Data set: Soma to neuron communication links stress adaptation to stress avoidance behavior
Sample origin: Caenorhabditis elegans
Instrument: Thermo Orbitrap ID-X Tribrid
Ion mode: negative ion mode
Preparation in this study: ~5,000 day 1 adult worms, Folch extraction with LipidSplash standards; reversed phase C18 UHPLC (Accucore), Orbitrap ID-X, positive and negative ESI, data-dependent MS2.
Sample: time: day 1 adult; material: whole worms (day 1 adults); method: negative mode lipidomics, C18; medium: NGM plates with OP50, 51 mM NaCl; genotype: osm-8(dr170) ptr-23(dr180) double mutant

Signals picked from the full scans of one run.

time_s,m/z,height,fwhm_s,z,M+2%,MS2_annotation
1043,848.6376,5.9e5,6,1,37,
1046,889.7002,2.9e6,9,1,17,C49H98N2O9P-
1048,798.6010,1.7e6,8,1,15,
1051,904.7084,1.2e6,6,1,19,C50H98NO12-
1052,727.5726,3.8e6,8,1,10,
1054,921.7268,6.8e5,9,1,16,
1054,666.6042,5.1e5,6,1,-,
1056,696.6144,5.0e6,6,1,11,C42H82NO6-
1056,744.5909,4.6e6,8,1,12,
1056,679.5515,1.3e6,11,1,10,
1056,699.5890,1.2e6,6,1,11,
1056,636.5933,1.2e6,6,1,-,
1056,672.5702,4.8e5,6,1,-,
1056,826.5936,4.7e5,8,1,-,
1059,654.6041,1.7e6,6,1,-,C38H77NO3 [M+CH3COO]-
1059,841.6400,5.6e5,6,1,-,
1060,728.6406,2.9e6,6,1,12,C41H83NO5 [M+CH3COO]-
1060,731.6151,8.3e5,6,1,-,
1060,669.6231,5.2e5,6,-,-,
1062,786.6010,2.0e6,8,1,13,PE 39:1; C44H86NO8P [M-H]-
1063,886.6978,2.2e6,6,1,-,C50H96NO11-
1063,756.5903,1.7e6,9,1,12,
1063,684.6146,7.9e5,6,1,-,
1063,737.6295,5.2e5,6,1,-,
1063,824.6164,4.6e5,6,1,-,PE 42:3; C47H88NO8P [M-H]-
1066,666.6041,4.1e7,6,1,10,
1066,669.5784,4.8e6,6,1,11,
1066,437.4361,2.7e6,8,1,-,
1066,766.5650,1.6e6,8,1,19,
1066,903.7160,1.0e6,8,1,-,
1066,728.6194,9.9e5,6,1,-,
1066,642.5595,9.9e5,8,1,30,
1066,606.5824,9.5e5,8,1,-,C39H76NO3-
1066,720.5753,4.8e5,6,1,-,C41H77F3NO5-
1066,748.6066,4.7e5,6,-,-,
1066,652.5883,4.5e5,8,1,-,
1068,696.6143,3.0e7,6,1,10,C42H82NO6-
1068,636.5932,7.7e6,6,1,10,
1068,699.5887,4.8e6,6,1,11,
1068,796.5755,1.5e6,6,1,21,
1068,672.5700,1.3e6,8,1,27,
1068,778.6171,1.1e6,6,1,-,
1068,758.6293,9.0e5,8,1,17,
1068,750.5859,5.6e5,6,1,-,
1072,728.6407,2.0e7,6,1,12,C41H83NO5 [M+CH3COO]-
1072,668.6197,7.4e6,5,1,10,C41H82NO5-
1072,731.6150,4.2e6,6,1,11,
1072,828.6018,1.5e6,6,1,17,
1072,693.5670,1.5e6,11,1,12,
1072,704.5961,1.3e6,6,1,24,C41H83ClNO5-
1072,810.6435,9.5e5,6,1,11,
1072,790.6559,8.8e5,6,1,-,
1072,873.7056,7.1e5,9,1,16,
1072,782.6120,5.2e5,6,1,-,
1074,886.6978,3.3e6,6,1,20,C50H96NO11-
1074,786.6010,1.7e6,8,1,13,PE 39:1; C44H86NO8P [M-H]-
1074,826.6758,4.5e5,6,1,-,C48H93NO9 [M-H]-
1074,968.7008,4.2e5,5,1,-,
1075,758.6063,9.4e5,8,1,9,C43H85NO7P-
1078,903.7160,1.7e6,9,1,21,
1080,918.7243,9.2e5,8,1,20,C51H100NO12-
1086,710.6302,2.3e7,8,1,12,C43H84NO6-
1086,650.6089,5.4e6,8,1,12,C41H80NO4-
1086,713.6045,4.0e6,6,1,9,
1086,680.6194,1.6e6,8,1,-,C42H82NO5-
1086,686.5855,1.4e6,6,1,28,
1086,810.5912,1.3e6,6,1,-,
1086,792.6329,9.8e5,6,1,-,
1086,772.6453,7.7e5,6,1,-,
1088,627.5567,3.8e6,8,1,9,
1089,681.5670,9.6e5,9,1,10,
1091,668.6196,1.0e7,6,1,12,C41H82NO5-
1091,751.6449,1.0e7,8,1,14,C46H87O7-
1091,742.6563,3.1e6,6,1,13,C44H88NO7-
1091,800.6165,1.8e6,8,1,15,
1091,671.5942,7.2e5,6,1,-,
1091,745.6307,6.5e5,6,-,-,
1091,833.6480,5.5e5,8,1,-,
1092,900.7133,1.0e6,6,-,-,C51H98NO11-
1094,794.4073,2.8e6,6,1,-,
1094,797.3820,1.4e6,6,1,-,
1094,698.6299,5.3e5,8,-,-,
1095,313.0783,5.4e5,6,-,-,
1097,710.6300,1.1e8,6,1,10,C43H84NO6-
1097,650.6088,2.4e7,8,1,11,C41H80NO4-
1097,680.6193,1.3e7,6,1,-,C42H82NO5-
1097,713.6043,1.2e7,8,1,12,
1097,755.6034,2.6e6,12,1,12,
1097,686.5853,2.4e6,8,1,30,
1097,1362.2461,2.1e6,5,1,52,
1097,696.6143,7.9e5,8,1,-,C42H82NO6-
1097,796.6666,6.5e5,6,1,-,
1097,1303.2285,6.4e5,5,-,-,
1097,726.6240,4.4e5,6,-,-,
1098,810.5908,2.8e6,6,1,18,
1098,792.6325,2.4e6,8,1,12,
1098,772.6450,2.1e6,8,1,16,
1098,764.6011,1.0e6,11,1,10,
1098,683.5937,9.2e5,6,1,-,
1098,800.5682,6.1e5,6,1,-,
1100,783.6710,1.5e6,8,1,18,
1101,742.6561,6.3e6,6,1,13,C44H88NO7-
1101,682.6353,2.1e6,5,1,11,
1101,900.7133,1.7e6,8,1,19,C51H98NO11-
1101,451.4517,5.2e5,6,-,-,
1101,842.6170,4.3e5,6,1,-,
1103,745.6306,1.3e6,8,1,13,
1103,718.6114,5.0e5,6,1,24,
1112,755.6035,4.4e6,8,1,12,
1113,724.6458,2.5e7,6,1,12,C44H86NO6-
1113,694.6351,6.0e6,8,1,-,C41H81NO3 [M+CH3COO]-
1113,664.6245,5.5e6,6,1,11,C42H82NO4-
1113,727.6201,2.6e6,8,1,11,
1113,451.4518,1.8e6,6,1,-,
1113,795.6287,1.1e6,6,1,-,
1113,700.6011,8.7e5,8,1,26,
1113,824.6068,7.3e5,8,1,-,
1113,806.6481,6.7e5,6,1,-,
1113,786.6609,6.1e5,8,1,-,
1115,697.6094,4.4e5,6,-,-,
1116,797.6514,5.3e5,5,-,-,
1118,756.6716,2.2e6,6,1,14,C45H90NO7-
1118,759.6461,5.5e5,6,-,-,
1118,914.7291,5.4e5,6,1,18,C50H97NO9 [M+CH3COO]-
1118,313.0784,5.2e5,5,-,-,
1120,682.6351,2.0e6,6,1,12,
1121,712.6457,1.1e6,6,1,-,
1124,724.6457,2.3e7,6,1,12,C44H86NO6-
1124,694.6351,1.7e7,8,1,12,C43H84NO5-
1124,664.6244,4.8e6,6,1,12,C42H82NO4-
1124,727.6201,3.8e6,6,1,11,
1124,697.6096,2.1e6,8,1,13,
1124,700.6012,1.2e6,6,1,24,
1124,824.6068,1.1e6,6,1,18,
1124,806.6482,8.4e5,6,1,-,
1124,794.5963,7.7e5,8,1,19,
1124,786.6608,7.3e5,6,1,-,
1124,727.6645,5.7e5,6,-,-,
1124,634.6128,4.9e5,5,1,-,C41H80NO3-
1127,756.6716,5.4e6,8,1,14,C45H90NO7-
1127,759.6461,1.2e6,8,1,13,
1129,732.6274,4.9e5,11,1,28,C43H87NO5 [M+Cl]-
1132,465.4674,7.8e5,8,1,-,
1133,665.5724,8.5e5,6,1,-,
1138,779.6762,4.6e5,6,1,-,
1139,738.6614,7.9e6,6,1,-,C45H88NO6-
1139,678.6398,1.6e6,6,1,13,C43H84NO4-
1139,741.6357,1.5e6,6,1,-,
1139,714.6168,5.9e5,6,1,-,C43H85ClNO4-
1139,313.0784,4.2e5,6,-,-,
1141,708.6507,1.9e6,6,1,-,C42H83NO3 [M+CH3COO]-
1142,770.6871,2.1e6,6,1,-,C44H89NO5 [M+CH3COO]-
1144,696.6507,5.4e6,8,1,13,C43H86NO5-
1145,822.4386,4.8e6,6,1,9,
1145,825.4132,1.9e6,8,1,-,
1145,655.5880,1.5e6,6,1,-,
1145,726.6614,4.8e5,8,-,-,C42H85NO4 [M+CH3COO]-
1147,683.5828,1.3e6,8,1,11,
1147,922.4000,4.4e5,8,1,18,
1148,738.6614,1.4e7,6,1,11,
1148,678.6397,2.7e6,6,1,13,C43H84NO4-
1148,741.6358,2.1e6,6,1,10,
1148,714.6168,6.8e5,8,1,30,
1148,820.6641,5.3e5,6,1,-,
1148,838.6220,4.2e5,11,1,-,
1150,708.6507,3.8e6,6,1,-,C42H83NO3 [M+CH3COO]-
1152,770.6871,1.8e6,6,1,15,C44H89NO5 [M+CH3COO]-
1158,313.0784,4.2e5,6,-,-,
1162,752.6766,7.1e6,6,1,12,C44H87NO4 [M+CH3COO]-
1162,692.6551,1.3e6,6,1,-,C44H86NO4-
1162,755.6511,8.6e5,6,1,-,
1162,728.6324,5.0e5,6,-,-,
1164,722.6664,1.8e6,6,1,-,
1165,784.7028,5.9e5,6,-,-,
1168,710.6663,2.2e6,6,1,12,C44H88NO5-
1168,740.6770,4.8e5,6,1,-,C43H87NO4 [M+CH3COO]-
1170,479.4829,7.1e5,6,1,-,
1170,1030.7831,4.5e5,9,1,31,
1173,722.6663,3.5e6,6,1,-,
1173,784.7028,2.6e6,6,1,14,
1173,313.0784,4.6e5,6,-,-,
1177,966.7881,1.3e6,6,1,-,
1184,736.6821,2.0e6,6,1,14,C44H87NO3 [M+CH3COO]-
1185,968.8036,8.1e5,6,1,-,
1187,724.6822,1.9e6,6,1,12,C45H90NO5-
1187,1014.7882,4.6e5,6,1,-,
1188,850.4697,6.3e6,6,1,10,
1188,853.4446,1.5e6,6,1,-,
1188,1008.7986,6.3e5,6,1,-,
1188,912.4854,4.8e5,6,1,-,
1190,982.7830,4.5e5,6,1,25,
1196,738.6975,8.8e5,6,1,15,C44H89NO3 [M+CH3COO]-
1200,283.2642,7.2e6,134,1,-,
1203,994.8193,7.6e5,6,1,-,
1209,992.8034,5.1e5,6,1,-,
1216,878.5006,7.2e6,6,1,12,
1216,881.4749,5.3e5,6,1,-,
1224,994.8192,1.3e6,7,1,-,
1230,996.8339,7.6e5,7,1,24,
1235,906.5323,4.3e6,5,1,12,
1251,934.5632,1.9e6,4,1,13,
1260,965.8010,5.2e5,9,1,21,
1264,962.5944,5.5e5,3,1,16,
1272,993.8323,5.0e5,8,1,26,
1282,288.0305,1.2e6,148,-,-,
1283,287.9942,6.2e6,284,-,-,
1285,288.9942,5.3e5,206,-,-,
1290,293.1756,4.2e5,224,-,-,C17H25O4-
1348,390.3127,5.4e5,415,-,-,
1358,389.3089,2.4e6,290,-,-,
1581,633.0350,7.5e5,6,1,-,
1581,715.0379,4.9e5,5,1,-,
1582,305.0230,4.1e6,6,1,2,
1582,387.0258,3.6e6,6,1,2,
1582,469.0289,2.0e6,6,1,-,
1582,551.0320,1.5e6,6,1,4,
